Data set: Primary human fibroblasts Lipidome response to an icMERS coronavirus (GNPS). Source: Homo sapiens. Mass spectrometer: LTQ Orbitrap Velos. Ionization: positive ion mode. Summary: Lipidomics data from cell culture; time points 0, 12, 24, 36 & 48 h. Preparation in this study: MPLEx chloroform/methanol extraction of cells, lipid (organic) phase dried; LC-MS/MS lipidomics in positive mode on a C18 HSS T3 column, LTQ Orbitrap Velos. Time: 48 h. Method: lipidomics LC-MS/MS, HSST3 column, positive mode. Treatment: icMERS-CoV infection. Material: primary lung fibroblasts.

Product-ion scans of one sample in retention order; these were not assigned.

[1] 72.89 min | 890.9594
peaks = [(323.2698, 40), (577.6547, 70), (589.6298, 129), (591.5944, 222), (593.6810, 43), (603.5887, 52), (605.6741, 88), (617.6760, 43), (622.8276, 39), (623.9057, 40), (634.7745, 50), (815.9177, 47), (831.0645, 44), (838.1012, 124), (854.9996, 43), (856.0027, 502), (873.0001, 550), (874.0283, 1000)]

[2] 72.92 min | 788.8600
peaks = [(184.0570, 918), (284.2772, 77), (464.5408, 52), (519.7246, 45), (520.7581, 52), (562.7710, 36), (603.6907, 103), (728.9100, 46), (730.8462, 50), (752.8970, 74), (753.9780, 144), (757.9924, 145), (758.9594, 73), (760.0017, 43), (769.9591, 126), (770.9369, 559), (771.9563, 1000), (772.8873, 36)]

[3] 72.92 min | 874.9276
peaks = [(95.0853, 38), (109.1010, 37), (123.1164, 32), (124.9996, 54), (184.0728, 1000), (185.0766, 55), (538.5900, 35)]

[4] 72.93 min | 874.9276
peaks = [(184.0067, 55), (519.6635, 49), (538.6328, 63), (551.5866, 22), (575.6519, 190), (577.6415, 60), (601.6156, 91), (603.5907, 58), (689.7529, 70), (801.0548, 58), (814.9852, 27), (817.0172, 24), (821.9941, 131), (838.9348, 54), (840.0078, 1000), (856.1749, 69), (857.0786, 279), (857.9983, 453)]

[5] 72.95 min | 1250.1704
peaks = [(638.6121, 81), (652.7231, 65), (668.7215, 54), (716.9766, 57), (827.7775, 56), (910.2164, 57), (911.2537, 87), (999.8041, 57), (1017.1761, 91), (1034.9993, 56), (1150.5006, 83), (1191.3558, 337), (1193.4059, 63), (1205.2395, 63), (1209.5641, 56), (1232.5074, 95), (1233.4441, 1000), (1234.4417, 139)]

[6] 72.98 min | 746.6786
peaks = [(97.1011, 54), (106.8973, 42), (152.0777, 31), (178.7821, 31), (184.0729, 1000), (185.0768, 108), (359.7696, 34), (394.0864, 43), (401.1179, 32), (410.9968, 30), (459.4163, 41), (561.9293, 34), (700.1950, 35), (712.7554, 34), (724.9691, 40)]

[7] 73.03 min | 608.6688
peaks = [(520.7149, 49), (590.8350, 1000), (591.8096, 294)]

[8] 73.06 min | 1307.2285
peaks = [(680.6998, 386), (694.7468, 307), (695.8307, 140), (696.8169, 307), (697.7484, 154), (708.8176, 170), (709.7601, 94), (723.8277, 131), (724.9070, 63), (841.1329, 57), (947.1154, 109), (956.3616, 57), (1004.5128, 57), (1247.2867, 93), (1261.4592, 174), (1273.6259, 65), (1289.3638, 1000), (1290.3785, 144)]

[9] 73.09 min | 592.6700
peaks = [(592.2984, 116), (592.9597, 1000)]

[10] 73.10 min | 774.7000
peaks = [(184.1350, 501), (309.3441, 115), (340.3878, 119), (370.4237, 752), (390.4488, 301), (407.3588, 108), (505.7780, 127), (714.9008, 149), (716.9097, 127), (731.8429, 99), (741.9524, 98), (744.0022, 210), (744.9526, 116), (746.0481, 597), (747.0239, 227), (755.9911, 580), (756.9620, 1000), (757.8547, 792)]

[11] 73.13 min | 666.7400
peaks = [(647.9950, 512), (648.9396, 44), (666.7396, 1000)]

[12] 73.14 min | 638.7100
peaks = [(619.9509, 1000), (620.9343, 92)]

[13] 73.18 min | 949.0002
peaks = [(535.6803, 103), (549.5764, 268), (551.6652, 102), (563.6175, 478), (577.6255, 196), (591.6104, 138), (592.7911, 147), (647.7175, 353), (649.7216, 628), (661.7233, 205), (663.7484, 530), (675.7456, 839), (677.7377, 1000), (689.7417, 253), (691.7893, 116), (703.7847, 123), (931.1879, 132), (932.0598, 206)]

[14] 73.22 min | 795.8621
peaks = [(132.1382, 154), (664.7319, 1000), (795.8517, 84)]

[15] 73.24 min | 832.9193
peaks = [(355.0983, 68), (520.7750, 142), (534.7715, 55), (576.7783, 192), (577.7876, 53), (590.7808, 183), (797.9536, 68), (815.0769, 1000), (816.0691, 867)]

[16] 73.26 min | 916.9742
peaks = [(592.7922, 24), (594.8302, 28), (843.1702, 34), (864.0621, 110), (881.3956, 74), (882.0597, 1000), (898.1039, 40), (899.0797, 228), (900.0582, 262)]

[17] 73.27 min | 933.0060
peaks = [(577.6781, 206), (603.7106, 135), (605.6616, 455), (631.6868, 177), (633.7228, 479), (634.7719, 35), (635.7357, 68), (659.7262, 254), (661.7588, 79), (687.8105, 103), (858.1321, 35), (872.1696, 33), (880.2166, 160), (897.1865, 36), (898.1366, 478), (914.2178, 65), (915.1562, 431), (916.1063, 1000)]

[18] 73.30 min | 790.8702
peaks = [(184.1271, 67), (426.4551, 37), (506.6011, 23), (534.7064, 207), (535.7509, 54), (592.7654, 217), (605.6929, 342), (649.6437, 24), (730.9500, 37), (745.0211, 41), (755.9200, 30), (772.3114, 125), (773.0233, 457), (773.9531, 1000)]

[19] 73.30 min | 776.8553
peaks = [(97.1012, 16), (111.1167, 9), (184.0730, 55), (216.2314, 15), (244.2625, 10), (254.2836, 13), (268.2992, 34), (272.2942, 166), (282.3154, 36), (296.3302, 90), (300.3253, 325), (328.3590, 9), (338.3759, 8), (356.3880, 37), (385.2727, 7), (758.8461, 47), (776.8572, 1000)]

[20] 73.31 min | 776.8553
peaks = [(272.2543, 138), (282.3408, 27), (296.3313, 59), (300.3351, 346), (301.3345, 28), (385.2370, 27), (392.3762, 76), (409.3196, 87), (730.9396, 28), (757.9463, 29), (759.0261, 493), (759.9586, 1000), (760.9362, 20)]

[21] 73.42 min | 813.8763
peaks = [(184.0345, 200), (477.5718, 109), (547.6366, 129), (561.6843, 158), (575.7710, 112), (589.7224, 120), (603.8357, 133), (631.8833, 125), (645.8035, 128), (659.8124, 107), (673.9543, 108), (687.8309, 159), (701.7925, 112), (715.8730, 150), (729.8872, 174), (743.8798, 139), (757.9038, 165), (795.9606, 1000)]

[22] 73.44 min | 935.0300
peaks = [(549.6500, 50), (551.5820, 43), (577.5852, 61), (579.6858, 42), (605.7029, 86), (607.6936, 21), (633.6772, 106), (635.7056, 106), (661.7373, 127), (663.8187, 73), (689.8264, 33), (879.9062, 22), (899.1276, 115), (900.0552, 117), (915.5450, 22), (917.1000, 1000), (918.0601, 175)]

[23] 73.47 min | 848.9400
peaks = [(534.8705, 98), (535.8605, 178), (590.9418, 164), (591.9225, 403), (830.2885, 1000), (831.2144, 80)]

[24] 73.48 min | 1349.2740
peaks = [(711.1447, 89), (713.7642, 86), (722.7574, 294), (723.7594, 130), (737.6086, 113), (738.6055, 107), (739.8005, 227), (741.8311, 106), (765.8586, 167), (783.0288, 89), (1119.1510, 113), (1135.4563, 86), (1162.6837, 122), (1290.5981, 260), (1306.6211, 154), (1315.6134, 91), (1319.3474, 85), (1332.4940, 1000)]

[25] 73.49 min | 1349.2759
peaks = [(709.3210, 163), (722.8212, 773), (736.8773, 293), (737.8704, 630), (738.7847, 427), (744.7549, 225), (766.8083, 285), (829.0723, 164), (1230.2540, 233), (1261.7281, 280), (1289.5729, 258), (1303.6995, 224), (1313.4711, 325), (1314.3854, 182), (1317.5436, 155), (1330.5552, 175), (1331.4806, 1000), (1332.4772, 266)]

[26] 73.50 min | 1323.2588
peaks = [(697.6671, 98), (706.6206, 87), (708.5988, 89), (725.9088, 82), (729.8033, 96), (736.7296, 108), (737.8188, 170), (763.6656, 107), (1113.9844, 91), (1188.3419, 81), (1250.6116, 160), (1263.7643, 94), (1264.4174, 118), (1266.4406, 96), (1294.2615, 444), (1305.8904, 297), (1306.5742, 1000), (1307.5841, 93)]

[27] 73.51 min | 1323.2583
peaks = [(694.8004, 544), (695.7299, 555), (709.8730, 331), (711.7540, 173), (712.7856, 593), (720.8082, 217), (734.7614, 613), (736.8240, 525), (875.9706, 201), (1054.4457, 192), (1261.5922, 195), (1263.2202, 281), (1269.3621, 189), (1291.5798, 239), (1294.1294, 468), (1304.9148, 382), (1305.6746, 1000), (1306.5089, 252)]

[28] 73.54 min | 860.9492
peaks = [(183.2227, 20), (370.4513, 59), (576.7723, 23), (650.8160, 21), (826.0898, 22), (842.0840, 103), (843.3345, 451), (844.0685, 1000)]

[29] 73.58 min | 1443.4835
peaks = [(806.8191, 897), (807.8340, 1000), (808.8269, 242), (819.0453, 254), (820.8888, 450), (821.9780, 125), (832.9196, 114), (834.0851, 274), (834.9677, 673), (836.0155, 816), (839.7566, 342), (863.0176, 375), (864.0065, 259), (866.8284, 147), (1192.9921, 106), (1408.6152, 121), (1425.8678, 189), (1426.8303, 732)]

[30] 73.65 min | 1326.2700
peaks = [(662.9092, 482), (664.8881, 451), (697.6481, 207), (720.9336, 151), (721.8523, 117), (722.7787, 170), (723.8574, 209), (736.8322, 836), (737.8215, 910), (764.8477, 409), (765.8501, 502), (1072.0364, 156), (1086.2911, 136), (1238.0609, 118), (1266.6100, 171), (1296.2310, 214), (1308.4240, 1000), (1309.8228, 161)]
